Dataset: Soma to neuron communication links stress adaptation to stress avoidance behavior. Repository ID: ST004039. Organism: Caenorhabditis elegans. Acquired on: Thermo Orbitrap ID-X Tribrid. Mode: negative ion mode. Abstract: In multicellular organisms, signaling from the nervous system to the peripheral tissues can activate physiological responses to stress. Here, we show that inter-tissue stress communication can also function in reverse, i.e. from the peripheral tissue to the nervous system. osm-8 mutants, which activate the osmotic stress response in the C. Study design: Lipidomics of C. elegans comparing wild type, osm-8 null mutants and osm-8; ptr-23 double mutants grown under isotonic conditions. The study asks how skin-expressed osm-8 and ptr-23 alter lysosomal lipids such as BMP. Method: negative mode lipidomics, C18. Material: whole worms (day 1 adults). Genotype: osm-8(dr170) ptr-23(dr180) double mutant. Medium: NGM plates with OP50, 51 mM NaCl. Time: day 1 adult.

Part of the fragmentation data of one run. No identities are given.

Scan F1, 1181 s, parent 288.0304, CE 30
59.0138; 100
185.9615; 3
203.9730; 12
227.9729; 15
228.9803; 5

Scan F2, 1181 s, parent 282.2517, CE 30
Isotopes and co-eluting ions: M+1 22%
57.0347; 5
62.4326; 5
98.2678; 5
184.6543; 6
282.2518; 100

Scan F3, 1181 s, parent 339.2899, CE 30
76.3250; 9
77.8022; 10
92.5271; 12
97.4570; 10
140.7505; 11
179.2784; 12
339.2881; 100

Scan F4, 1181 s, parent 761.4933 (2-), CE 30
152.9959; 24
279.2332; 33
281.2482; 26
303.2319; 65
305.2492; 100
727.7856; 12

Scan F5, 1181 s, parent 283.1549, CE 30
283.1972; 1
283.2642; 100

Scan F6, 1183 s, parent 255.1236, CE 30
255.1255; 1
255.1627; 1
255.1987; 7
255.2327; 100
255.2587; 2

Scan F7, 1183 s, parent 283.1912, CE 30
283.2642; 100

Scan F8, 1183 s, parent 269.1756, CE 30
225.2230; 44
269.1768; 100

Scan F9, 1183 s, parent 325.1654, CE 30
79.0833; 39
238.1993; 32
325.1703; 100

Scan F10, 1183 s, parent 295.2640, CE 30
57.8905; 18
59.0141; 17
148.9869; 18
237.1315; 19
295.2656; 100

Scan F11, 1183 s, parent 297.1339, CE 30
71.0818; 100

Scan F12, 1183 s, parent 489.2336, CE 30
59.0137; 100
61.9882; 69
116.8590; 65
150.9871; 47
319.7050; 53
433.4444; 57

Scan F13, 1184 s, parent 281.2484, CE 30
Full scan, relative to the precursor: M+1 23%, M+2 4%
116.9725; 1
281.2485; 100

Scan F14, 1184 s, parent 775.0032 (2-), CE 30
152.9958; 14
303.2331; 34
304.2373; 6
305.2483; 100
306.2515; 20
319.1675; 2
343.9703; 2
439.2274; 7
441.2417; 10
442.2512; 3
715.5906; 22
730.8470; 3
738.7048; 3

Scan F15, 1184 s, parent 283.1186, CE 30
282.2515; 1
283.1980; 1
283.2641; 100

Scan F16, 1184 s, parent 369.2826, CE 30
52.9413; 13
59.0137; 32
78.8727; 11
241.0532; 12
369.2812; 100

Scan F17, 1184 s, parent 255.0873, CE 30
173.0442; 100

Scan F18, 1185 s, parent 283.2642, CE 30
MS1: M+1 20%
283.1975; 1
283.2641; 100
283.3465; 1

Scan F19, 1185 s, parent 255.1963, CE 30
255.1243; 1
255.1628; 1
255.1991; 5
255.2327; 100

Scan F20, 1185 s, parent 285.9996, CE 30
51.9759; 15
59.0138; 100
158.1127; 13
227.0135; 16

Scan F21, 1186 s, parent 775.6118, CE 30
82.0667; 6
107.9520; 6
128.8919; 6
152.9963; 20
303.2344; 26
304.2369; 14
305.2482; 100
306.2520; 35
307.2577; 10
385.2356; 8
532.6716; 7
715.5933; 81
716.5950; 12

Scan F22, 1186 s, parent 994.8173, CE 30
253.2176; 4
264.9318; 3
265.2167; 4
267.2329; 46
269.2498; 7
279.2329; 33
280.2366; 12
281.2483; 100
282.2521; 9
295.2645; 9
384.8888; 3
730.5743; 6
994.8127; 69

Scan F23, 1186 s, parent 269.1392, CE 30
229.2627; 100

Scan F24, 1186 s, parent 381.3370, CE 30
217.0038; 31
238.9013; 23
281.3362; 21
381.3322; 100

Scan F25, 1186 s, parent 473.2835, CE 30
50.8730; 11
53.3302; 10
57.1464; 10
59.0139; 41
64.6754; 11
89.8258; 12
139.6939; 11
473.2831; 100

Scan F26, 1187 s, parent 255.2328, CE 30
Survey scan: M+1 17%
255.1230; 1
255.1613; 1
255.1989; 6
255.2327; 100
255.2873; 1
255.3028; 1

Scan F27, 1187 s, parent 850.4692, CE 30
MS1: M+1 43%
105.5173; 75
122.2209; 100
125.8528; 77
369.9804; 80

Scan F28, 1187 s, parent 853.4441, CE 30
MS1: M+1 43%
107.2977; 100
117.7465; 83
188.0183; 83
252.4875; 85

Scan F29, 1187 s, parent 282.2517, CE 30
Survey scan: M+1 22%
77.0529; 6
162.8471; 6
201.0262; 10
282.2522; 100

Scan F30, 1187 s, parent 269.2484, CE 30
214.0304; 8
269.2493; 100

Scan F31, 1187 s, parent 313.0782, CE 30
59.0139; 25
72.0784; 7
91.0219; 100
151.1319; 8

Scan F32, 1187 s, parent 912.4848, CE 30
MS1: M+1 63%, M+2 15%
121.0294; 100

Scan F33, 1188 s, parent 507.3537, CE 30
59.0139; 100
61.9882; 27
63.9954; 28
75.0193; 26
260.0713; 23
447.3391; 35

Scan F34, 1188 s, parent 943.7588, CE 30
107.0524; 75
466.1070; 79
536.4672; 100
562.6631; 82

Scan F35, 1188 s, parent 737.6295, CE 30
261.1071; 19
340.8339; 21
435.4375; 30
457.4203; 20
677.6642; 100

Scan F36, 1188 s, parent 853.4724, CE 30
98.8680; 86
103.5826; 97
161.3621; 96
209.8635; 100
233.4769; 91
255.6374; 83

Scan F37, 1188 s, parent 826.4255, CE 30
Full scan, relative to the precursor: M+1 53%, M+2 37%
104.3614; 100
113.9699; 73
123.6170; 75
126.6225; 83
187.6746; 70
231.3854; 92
419.0591; 78

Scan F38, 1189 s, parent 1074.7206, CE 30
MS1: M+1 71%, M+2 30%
136.1017; 7
214.8636; 9
283.2639; 100
543.7697; 8
992.7898; 7

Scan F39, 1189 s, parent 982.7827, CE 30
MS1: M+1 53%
241.2174; 9
253.2175; 3
255.2327; 35
255.2647; 2
267.1955; 3
267.2328; 87
268.2361; 5
269.2482; 35
281.2484; 100
282.2522; 6
283.2637; 3
295.2635; 8
406.2705; 4
462.2993; 3
732.5532; 2
982.7844; 59

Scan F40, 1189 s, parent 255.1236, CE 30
255.1628; 1
255.1986; 6
255.2327; 100
255.2588; 2

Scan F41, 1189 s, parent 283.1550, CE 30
283.1985; 1
283.2641; 100
283.3467; 1

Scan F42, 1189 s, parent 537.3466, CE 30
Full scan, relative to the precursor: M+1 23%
59.0139; 100
150.8693; 30
207.0594; 36
477.3279; 57

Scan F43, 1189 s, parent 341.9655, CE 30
68.9957; 26
112.9852; 100
279.9934; 11

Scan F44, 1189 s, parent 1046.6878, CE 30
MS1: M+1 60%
255.2326; 100
272.7535; 16
295.2614; 18
305.2502; 32
385.4174; 12

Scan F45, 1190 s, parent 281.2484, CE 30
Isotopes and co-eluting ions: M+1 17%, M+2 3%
116.9727; 1
281.2486; 100

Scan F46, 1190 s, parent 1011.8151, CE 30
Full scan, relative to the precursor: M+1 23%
267.2345; 5
281.2484; 100
282.2518; 49
283.2650; 27
284.2675; 9
289.8879; 4
295.2642; 16
296.2660; 6
311.2961; 6
406.2735; 6
467.0671; 5
1011.8166; 60

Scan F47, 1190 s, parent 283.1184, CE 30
282.2527; 1
283.1983; 1
283.2641; 100

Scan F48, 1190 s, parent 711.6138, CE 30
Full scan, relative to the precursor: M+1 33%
210.8030; 61
281.0655; 63
345.9021; 63
651.6168; 100

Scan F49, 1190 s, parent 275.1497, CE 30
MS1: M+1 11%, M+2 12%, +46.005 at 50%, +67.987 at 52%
52.8649; 33
57.3458; 33
59.0139; 51
67.7087; 38
69.0826; 38
84.2206; 33
132.4996; 45
168.5055; 33
179.5961; 34
219.5688; 37
275.1516; 100

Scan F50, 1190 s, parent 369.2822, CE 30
59.0140; 42
99.0086; 28
182.0218; 14
369.2845; 100

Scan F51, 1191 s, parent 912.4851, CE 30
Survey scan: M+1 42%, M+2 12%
173.5636; 72
184.4234; 100
189.0971; 81
690.4528; 91

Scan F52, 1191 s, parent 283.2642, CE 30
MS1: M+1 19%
283.1977; 1
283.2642; 100
283.3468; 1

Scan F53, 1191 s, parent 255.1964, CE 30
255.1628; 1
255.1988; 6
255.2326; 100

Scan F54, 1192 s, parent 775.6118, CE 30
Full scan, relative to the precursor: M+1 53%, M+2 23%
152.9960; 11
177.9891; 8
220.8400; 8
303.2339; 15
304.2360; 9
305.2487; 100
306.2538; 32
539.0967; 8
715.5906; 86
716.5986; 26

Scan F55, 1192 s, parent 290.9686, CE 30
54.6184; 4
59.0138; 13
59.2618; 4
61.9883; 100
66.2183; 4
76.3521; 5
89.2431; 5
98.7726; 4
113.7267; 5
189.1095; 6
208.3884; 5
243.4070; 4
273.5829; 5

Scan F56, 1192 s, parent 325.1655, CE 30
324.9655; 72
325.1742; 98
325.2370; 94
325.3141; 100

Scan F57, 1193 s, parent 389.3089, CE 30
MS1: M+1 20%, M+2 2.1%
59.0138; 100
369.2866; 2

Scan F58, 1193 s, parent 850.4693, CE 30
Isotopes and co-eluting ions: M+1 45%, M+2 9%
90.7125; 89
102.2561; 100
107.1712; 95
299.1776; 90

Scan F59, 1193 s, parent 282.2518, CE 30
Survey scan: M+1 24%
54.9424; 6
62.4515; 5
96.1621; 5
124.4826; 5
157.7119; 5
201.0256; 11
261.3707; 6
282.2524; 100

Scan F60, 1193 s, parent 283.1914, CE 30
201.0253; 100

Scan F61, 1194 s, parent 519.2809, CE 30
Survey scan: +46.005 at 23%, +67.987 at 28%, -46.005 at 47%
59.0139; 100
62.0687; 41
87.9449; 48
90.0557; 50

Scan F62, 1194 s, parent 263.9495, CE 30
50.1733; 98
55.8492; 99
89.1713; 91
91.5728; 100
99.4967; 97
124.8716; 96
156.5395; 84
204.1632; 87

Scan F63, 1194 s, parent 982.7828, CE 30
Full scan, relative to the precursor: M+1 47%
145.9754; 2
209.0069; 3
241.2212; 4
253.2181; 12
255.2334; 11
267.2328; 100
268.2369; 6
269.2480; 28
281.2491; 51
282.2528; 4
283.2631; 9
295.2650; 9
313.1008; 3
398.2314; 3
406.2832; 4
462.9182; 3
982.7939; 51

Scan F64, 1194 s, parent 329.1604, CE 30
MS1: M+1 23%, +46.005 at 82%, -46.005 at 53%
59.0139; 100
87.0085; 33
128.0054; 25
230.8030; 27
329.1627; 87

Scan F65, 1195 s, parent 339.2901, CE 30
62.0521; 11
108.9306; 11
339.2875; 100

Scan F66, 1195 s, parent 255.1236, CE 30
255.1626; 1
255.1990; 6
255.2327; 100

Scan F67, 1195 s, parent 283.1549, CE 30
283.1975; 1
283.2641; 100
283.3463; 1

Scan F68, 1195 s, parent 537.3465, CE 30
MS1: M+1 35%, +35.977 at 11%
59.0139; 100
61.9882; 32
180.9572; 21
189.9954; 24
477.3238; 57

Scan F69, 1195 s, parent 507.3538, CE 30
59.0139; 100
69.9227; 25
354.0597; 31

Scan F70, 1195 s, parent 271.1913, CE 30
71.0622; 53
271.1949; 100

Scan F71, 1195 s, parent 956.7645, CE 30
142.5096; 100
519.8345; 77
630.9654; 80

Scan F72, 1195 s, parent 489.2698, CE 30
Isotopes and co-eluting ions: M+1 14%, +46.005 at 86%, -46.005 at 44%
59.0139; 100
62.7799; 47
99.0801; 44
101.4922; 42
129.3319; 44
179.7330; 47

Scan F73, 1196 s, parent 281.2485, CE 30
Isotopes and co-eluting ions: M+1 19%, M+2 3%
116.9722; 1
281.2484; 100

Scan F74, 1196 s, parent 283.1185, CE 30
282.2513; 1
283.1986; 1
283.2642; 100
